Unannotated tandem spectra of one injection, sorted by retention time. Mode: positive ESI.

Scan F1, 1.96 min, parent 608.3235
104.1052 2
184.0745 1
277.2120 1
279.2224 1
279.2367 2
309.2138 2
389.3483 1
433.1946 1
445.1990 2
461.3628 1
492.2815 5
532.3560 1
548.3072 7
550.3823 2
555.4358 3
573.4521 13
591.4611 14
608.3240 100

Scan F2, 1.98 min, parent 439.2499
107.0871 2
119.0849 4
133.0661 4
135.0803 10
157.1005 3
159.1165 6
161.1323 3
207.0964 10
263.1281 8
267.2900 10
285.2953 6
305.1767 3
319.1943 100
320.1950 5
337.1676 4
379.2166 30
422.3466 3
439.2495 89

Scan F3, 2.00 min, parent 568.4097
104.1067 2
184.0730 11
492.3454 8
510.3563 100
568.4097 16

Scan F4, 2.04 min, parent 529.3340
104.1071 5
133.0872 2
327.2906 3
328.2068 4
329.2116 7
330.2040 3
330.2254 2
433.2082 2
445.2043 2
470.2724 5
492.3297 3
492.3513 6
493.3390 3
499.7927 3
500.2876 2
512.2030 3
527.6591 2
529.3284 100

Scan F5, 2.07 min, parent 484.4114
89.0604 3
90.0632 2
133.0852 6
134.0876 3
135.0903 2
177.1120 2
178.1159 2
179.1189 1
283.1772 11
284.1796 19
285.0429 1
285.1817 24
403.3533 1
431.3477 3
431.3689 1
449.3650 3
467.3860 18
484.4121 100

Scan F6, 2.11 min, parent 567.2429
59.0622 11
319.1983 1
357.2814 1
433.1505 2
447.2686 3
489.3158 2
496.4137 2
507.2764 7
507.3389 3
508.3875 3
509.3922 4
526.2424 8
531.4526 1
532.4440 8
532.4798 2
549.4406 4
550.4692 5
567.2401 100

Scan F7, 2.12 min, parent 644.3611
113.0703 7
114.0681 3
114.1017 6
119.0832 14
133.0647 6
184.0776 3
263.1181 3
263.1404 4
435.3628 4
459.2742 8
510.3529 5
531.2728 87
546.3586 5
584.2601 2
603.2574 6
627.4731 4
627.4987 3
644.3631 100

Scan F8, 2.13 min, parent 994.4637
377.0892 15
433.1544 39
489.2171 100
506.2430 41
546.3491 5
865.3009 13
921.3618 8
977.4272 13
994.4518 71

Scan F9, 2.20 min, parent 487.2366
149.0359 1
151.0512 3
179.0002 1
217.0994 12
235.1075 24
281.0677 17
341.3100 1
431.1723 2
443.3222 1
444.2605 2
469.3717 1
470.3754 1
487.2368 100

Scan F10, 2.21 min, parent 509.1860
104.1086 4
184.0710 2
223.0515 3
279.1163 2
321.0244 2
323.0303 1
324.0367 2
335.1792 3
378.1015 2
379.0839 1
379.1007 6
380.0976 6
397.0587 3
435.1655 2
436.1600 4
453.1215 10
492.2299 16
509.1910 100

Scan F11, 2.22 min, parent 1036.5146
119.0847 3
307.1167 2
397.1989 6
411.1805 3
506.3615 3
531.2748 100
547.2715 4
548.3011 50
1036.5149 46

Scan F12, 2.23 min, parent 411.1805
133.0628 56
157.1075 3
159.1173 7
177.1014 3
213.0882 5
243.0978 6
261.1071 10
296.1789 7
304.6913 4
304.7024 2
310.1708 64
351.1970 10
351.2253 60
370.1847 30
375.3216 4
375.3585 5
393.3330 11
411.1823 100

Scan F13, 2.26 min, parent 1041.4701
510.3530 3
511.3647 5
546.3541 8
547.3552 6
553.2570 100
1041.4755 63

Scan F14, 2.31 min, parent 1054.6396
524.3724 100
546.3470 3
1054.6305 18

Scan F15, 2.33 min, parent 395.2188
89.0587 15
90.0618 11
133.0892 8
159.0008 8
173.0107 12
185.0072 8
195.1218 54
196.1273 37
269.0983 8
295.1946 94
313.1697 82
354.1880 16
354.2094 27
354.2365 34
377.1901 16
377.3143 14
378.3309 100
395.2212 20

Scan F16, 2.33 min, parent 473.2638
59.0626 17
195.0657 2
295.1949 2
361.0893 1
413.2119 1
413.3047 1
438.3574 3
473.2654 100

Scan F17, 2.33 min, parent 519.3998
104.1109 2
239.1552 5
378.1014 3
382.3141 2
389.3479 3
405.2951 5
434.1609 3
459.2038 7
459.2315 3
459.2655 5
460.2592 14
460.2941 6
483.3907 2
501.3904 12
502.2329 3
502.3982 2
502.4196 3
519.4033 100

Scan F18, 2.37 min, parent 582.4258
104.1075 3
184.0733 10
506.3619 8
524.3724 100
582.4262 15

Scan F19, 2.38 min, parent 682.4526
104.1058 4
262.0842 2
506.2773 3
506.2997 3
524.3745 2
543.3427 4
546.3531 3
554.3367 34
554.8303 3
562.3137 6
620.2747 3
622.3417 100
664.2570 3
682.4503 15

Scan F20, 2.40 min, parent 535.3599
104.1065 7
184.0725 15
341.3052 4
487.2777 39
488.2755 3
490.3167 2
506.3623 10
524.3716 100
525.3768 10
535.3575 23

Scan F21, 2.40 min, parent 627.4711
104.1041 6
184.0729 6
219.1742 2
301.1433 1
465.2300 8
487.2707 6
524.3724 12
525.3709 27
525.4027 3
526.3489 4
526.3814 13
546.3656 1
565.3351 4
565.8456 1
574.4359 2
574.4658 3
592.5146 1
627.4702 100

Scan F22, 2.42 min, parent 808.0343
487.2802 19
546.3555 100
547.3591 11
808.0353 30

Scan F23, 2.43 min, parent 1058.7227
487.2809 2
524.3713 19
525.3754 2
546.3568 13
1047.7401 82
1048.7448 17
1058.7240 100

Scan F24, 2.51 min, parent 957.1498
104.1058 9
492.3422 11
530.3800 8
546.3573 72
547.3575 32
616.1786 48
617.1789 100
674.2482 10
675.2249 17
675.2516 27
675.4630 6
815.9874 5
816.0059 7
816.5310 10
897.5269 8
897.6568 6
927.5240 6
957.1494 96

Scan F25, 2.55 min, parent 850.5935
214.1207 2
465.2336 9
487.2687 5
487.2924 2
525.1934 3
546.3571 37
568.3272 2
568.3568 2
581.2469 9
637.3167 6
659.2886 10
659.3221 2
660.3042 2
667.4554 4
747.4972 2
789.5133 2
791.4776 3
850.5865 100

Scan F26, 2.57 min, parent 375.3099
71.0850 2
101.0593 3
239.2412 7
315.2280 12
334.2984 4
357.3030 100
358.2152 5
375.3110 33

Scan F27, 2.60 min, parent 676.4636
184.0735 17
557.1656 2
616.1765 33
637.3045 2
640.4509 2
659.2903 2
676.4545 100

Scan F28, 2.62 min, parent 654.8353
337.0238 5
393.0875 5
469.1201 3
525.1826 13
526.1864 7
581.2454 43
582.2490 32
637.3071 82
638.3115 100

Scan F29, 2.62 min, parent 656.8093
393.0865 3
394.0907 2
395.0950 2
471.1239 2
525.1815 6
526.1898 4
527.1899 9
581.2415 29
582.2484 11
583.2505 37
584.2531 12
637.3081 83
638.3144 6
639.3120 100
640.3177 47
648.2959 3
654.3334 14
656.8075 36

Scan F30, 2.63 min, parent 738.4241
101.1075 1
102.0900 4
102.1277 15
525.1837 2
581.2427 9
637.3026 29
659.2929 1
738.4151 100

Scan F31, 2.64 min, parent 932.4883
279.1579 2
581.2413 10
637.3071 100
654.3334 54
932.4866 15

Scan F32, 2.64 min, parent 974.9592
581.2423 10
582.2474 3
637.3065 100
638.3101 23
639.3124 4
640.3145 3
654.3338 24
655.3377 5
659.2883 73
660.2907 12
966.4437 5
974.9649 78

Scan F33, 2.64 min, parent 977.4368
637.2993 2
659.2886 99
660.2960 14
977.4392 100

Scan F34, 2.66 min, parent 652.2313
184.0722 27
185.0735 5
337.2400 3
570.2186 3
579.2214 8
579.2567 3
635.2908 100
635.3448 7
637.3088 5
643.2997 4
643.3331 8
644.3197 12

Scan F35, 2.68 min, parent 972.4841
525.1802 2
581.2444 16
582.2479 3
637.3072 100
638.3137 23
654.3345 48
655.3387 7
972.4855 32

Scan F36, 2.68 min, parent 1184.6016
119.0857 2
397.2017 6
411.1802 3
531.2762 100
548.3031 15
637.3063 7
654.3348 3
1184.6062 45

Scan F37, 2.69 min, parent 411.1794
95.0856 9
128.9526 8
133.0665 47
196.1271 21
197.1239 4
277.0963 9
309.1974 12
309.2248 10
310.2156 79
327.2122 10
370.2375 16
376.3457 11
394.3548 8
394.3688 8
411.1784 100

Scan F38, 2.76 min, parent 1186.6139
119.0851 2
398.2026 3
411.1812 2
412.1830 2
530.6046 2
531.2715 41
532.2772 63
533.2806 38
548.2994 4
549.3013 5
550.3079 4
637.3099 6
638.3131 9
639.3072 6
654.3395 3
655.3365 4
656.3492 2
1186.6110 100

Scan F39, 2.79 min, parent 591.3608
59.0622 100
60.0650 15
119.0849 13
120.0872 5
177.1282 8
184.0716 8
311.2222 5
339.2509 14
398.2031 7
531.2709 9
532.2795 75
556.4437 12
573.4517 9
574.4573 22

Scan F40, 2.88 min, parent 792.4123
119.0838 4
133.0633 1
177.0896 9
261.1106 2
353.1701 1
355.1530 1
373.1688 2
417.1599 1
447.2188 5
507.2380 11
554.2770 1
581.2982 1
623.2820 1
623.3157 1
625.3369 1
641.3132 23
775.3934 10
792.4122 100

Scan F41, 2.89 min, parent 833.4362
59.0620 1
553.2567 4
554.2585 10
555.2657 12
815.5543 2
830.7355 1
833.4373 100

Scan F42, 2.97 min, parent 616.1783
247.2393 1
263.2424 2
264.2330 2
281.2437 4
282.2558 4
283.2542 3
300.2597 2
317.2706 2
318.2734 5
319.2748 3
498.1370 2
557.1667 11
563.5035 1
581.4915 1
581.5116 3
599.5106 3
599.5354 2
616.1736 100

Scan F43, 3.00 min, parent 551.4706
59.0621 6
81.0664 3
119.0878 8
135.0784 2
279.2314 4
313.1570 5
400.2032 5
497.4290 6
497.4432 4
515.4421 16
515.4664 6
533.3472 8
533.4625 100
534.2610 6
534.2896 75
534.4186 6

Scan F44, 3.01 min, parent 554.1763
207.0322 7
223.0628 22
266.9984 14
281.0509 18
297.0797 5
355.0702 51
371.1015 100
420.1828 5
445.1214 4
519.1369 5
537.1490 7
537.4329 7
554.1807 28

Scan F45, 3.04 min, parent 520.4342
149.1293 4
163.1520 4
175.1352 5
184.0712 11
205.1579 4
223.1663 12
237.1750 6
240.1562 5
251.2029 9
279.2303 14
419.3286 7
425.3355 6
467.3850 26
485.4005 28
502.3299 5
503.2901 7
503.3237 13
503.4195 100

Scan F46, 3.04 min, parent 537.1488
59.0632 30
104.1058 21
211.0262 40
223.0722 59
266.9992 50
281.0492 31
281.0639 34
282.0543 29
355.0707 75
371.0967 55
371.1291 23
403.2027 27
403.2189 21
481.1481 100
492.9631 23
519.4268 54
520.4180 31
537.1432 83

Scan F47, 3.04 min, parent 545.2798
165.0310 4
183.0424 13
229.0013 34
361.1005 2
379.1096 8
435.1717 100
545.2797 53

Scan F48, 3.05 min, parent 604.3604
59.0628 2
74.0990 7
88.1110 2
228.9983 2
263.1266 1
323.2713 3
324.2846 1
435.1647 4
436.1767 3
441.3445 4
531.2659 8
531.2899 3
546.3003 4
569.4310 2
587.3250 15
587.3478 8
602.4425 3
604.3538 100

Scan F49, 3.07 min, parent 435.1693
85.0669 3
125.0059 3
144.9498 3
157.0796 11
165.0270 3
183.0422 34
184.0757 2
216.9464 2
229.0019 40
301.1338 4
329.2474 6
374.9367 3
377.2236 5
379.1099 20
399.3299 8
417.3452 14
417.3798 7
435.1718 100

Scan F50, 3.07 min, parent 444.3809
59.0621 30
109.0999 1
125.1323 2
177.1574 2
185.1189 2
211.1688 2
248.2437 2
301.1387 1
307.3090 2
345.3604 3
363.3781 4
381.3744 14
391.3537 6
408.3980 7
409.3574 4
409.3763 6
427.3856 11
444.3824 100

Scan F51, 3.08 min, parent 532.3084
119.0853 100
120.0882 39
133.0644 17
134.0677 8
135.0792 3
236.1500 3
237.1658 3
243.1021 4
263.1277 18
264.1297 11
307.1176 6
308.1210 7
397.2039 8
398.2044 20
411.1813 6
412.1841 14
473.2773 4
530.5856 3

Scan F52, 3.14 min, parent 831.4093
184.0723 2
301.1417 14
553.2555 100
771.4962 5
771.5400 3
813.5372 2
813.5728 5
831.4072 31

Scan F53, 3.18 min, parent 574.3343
149.0228 40
205.0854 34
279.1595 100
296.1853 4

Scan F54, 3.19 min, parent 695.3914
59.0622 3
351.3087 100
580.5372 42
635.4698 9

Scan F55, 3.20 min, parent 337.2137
59.0618 100
279.0925 10
337.2123 38

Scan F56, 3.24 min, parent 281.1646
121.0299 3
122.0330 4
123.0352 3
149.0223 59
150.0262 81
151.0276 100
205.0884 4
206.0866 7
207.0899 20
245.2236 3
281.1650 28

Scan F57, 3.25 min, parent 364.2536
253.2546 5
254.2534 5
255.2600 8
273.2643 3
323.2272 100
327.2868 7
328.2934 3
329.2969 66
341.2372 5
346.3026 2
347.3073 46

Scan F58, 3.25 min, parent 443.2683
309.2103 54
323.2262 67
327.2209 2
341.2376 3
383.2486 24
443.2639 100

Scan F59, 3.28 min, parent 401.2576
59.0616 7
88.1089 2
145.0965 6
167.0786 12
193.1325 13
323.2118 16
323.2261 100
323.2501 6
341.1031 30
366.3488 13
383.2387 66
383.2666 5
401.2567 52

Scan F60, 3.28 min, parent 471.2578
85.1089 1
327.2838 2
328.2944 14
351.3014 1
390.3942 1
411.2581 2
412.1839 1
413.2642 5
418.3724 4
427.2599 1
436.2799 2
436.2973 1
436.3583 1
436.3901 7
436.4209 4
454.2736 1
454.3050 2
471.2566 100

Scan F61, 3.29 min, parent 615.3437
111.1158 2
245.2252 3
246.2305 3
263.2382 8
264.2430 9
281.2496 25
282.2488 27
299.2547 11
300.2609 10
317.2680 18
318.2725 19
490.0541 2
562.4858 13
580.5055 39
597.4220 3
597.4738 5
598.5171 33
615.3465 100

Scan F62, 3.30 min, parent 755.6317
59.0624 6
184.0716 2
329.2422 22
367.2820 5
411.2491 71
411.2876 3
471.2447 4
695.3705 8
695.5124 45
711.5070 3
738.3373 3
755.6391 100

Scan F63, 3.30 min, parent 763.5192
184.0680 3
309.2038 5
383.2322 4
383.2522 4
401.2566 2
419.2241 3
419.3534 3
635.4747 6
635.5148 6
653.4996 3
690.4655 4
690.5145 2
703.4398 8
704.3821 4
705.4907 12
722.5890 2
727.5393 25
763.5178 100

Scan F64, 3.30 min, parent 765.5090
133.0664 3
309.1985 3
367.2821 22
383.2415 6
421.3257 7
421.3645 85
480.1997 3
481.2274 3
487.2365 5
580.5359 12
598.3018 4
618.1687 3
678.4914 3
705.4709 95
705.5243 4
727.5236 4
727.5463 4
765.5046 100

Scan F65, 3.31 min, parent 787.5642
309.2100 12
367.2908 3
383.2375 3
401.2647 4
443.2647 68
443.3101 6
443.3406 9
443.3609 5
503.2115 4
635.5005 3
653.4864 6
653.5233 3
667.5260 7
705.4473 3
727.4559 5
727.4915 4
727.5349 28
787.5573 100

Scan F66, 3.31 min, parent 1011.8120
309.2118 2
621.4390 2
667.5204 61
727.5167 1
727.5441 4
951.6115 2
951.7028 6
951.7666 1
951.8315 2
1011.8162 100

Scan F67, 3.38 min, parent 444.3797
59.0624 30
74.0966 1
185.1173 9
297.2396 3
310.2115 4
315.2555 4
323.2258 4
324.2292 9
342.2401 1
345.3537 2
363.3666 3
381.3730 2
384.2506 5
384.2971 2
409.3669 4
427.2457 2
427.3823 14
444.3802 100

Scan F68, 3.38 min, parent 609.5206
59.0625 11
184.0718 5
206.0890 3
301.1350 8
313.1394 3
432.3909 4
433.3866 4
521.2476 5
546.4534 4
551.3926 5
565.2752 6
573.4555 3
574.4537 7
574.4869 33
574.5119 6
592.4083 9
592.4826 22
609.5164 100

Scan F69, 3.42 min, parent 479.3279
59.0616 10
88.1122 100
89.1158 24
479.3345 32

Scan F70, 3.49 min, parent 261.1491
88.1130 16
98.9757 100
99.9774 34
100.0409 11
158.9976 14
159.9959 25
160.0056 14
160.0341 29
200.0647 16
201.0221 32
201.0541 16
220.0265 8
220.0548 34
226.1752 26

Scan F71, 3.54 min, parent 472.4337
60.0913 3
100.1108 12
102.1263 72
413.2378 12
413.2697 100
413.3024 12
419.3471 4
437.3894 8
437.4087 13
455.3871 17

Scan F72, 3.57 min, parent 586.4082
119.0856 19
135.0790 3
273.2555 5
279.2397 9
281.1455 4
289.2538 7
313.2747 3
413.2637 4
435.3118 5
491.3706 3
533.4350 3
533.4758 7
551.4678 5
551.4897 7
569.3110 11
569.3349 5
569.3842 100
569.4783 6

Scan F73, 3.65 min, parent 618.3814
88.1119 10
337.2356 1
339.3357 2
340.3427 2
413.2732 2
455.3494 1
477.3755 2
531.2686 2
556.8105 1
558.1746 1
558.3384 2
559.1599 2
583.3917 1
583.4939 1
600.4671 1
601.3855 2
601.4917 3
618.3812 100

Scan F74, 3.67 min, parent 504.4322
59.0607 4
88.1116 2
149.0238 6
164.0810 4
165.0860 4
165.0945 2
185.1416 3
205.1216 3
391.2865 9
428.3632 100
446.3806 51
504.4315 56

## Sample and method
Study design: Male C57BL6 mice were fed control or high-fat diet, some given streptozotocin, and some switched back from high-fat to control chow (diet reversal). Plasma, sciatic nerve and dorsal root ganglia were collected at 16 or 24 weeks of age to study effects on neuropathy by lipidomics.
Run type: pooled QC
Data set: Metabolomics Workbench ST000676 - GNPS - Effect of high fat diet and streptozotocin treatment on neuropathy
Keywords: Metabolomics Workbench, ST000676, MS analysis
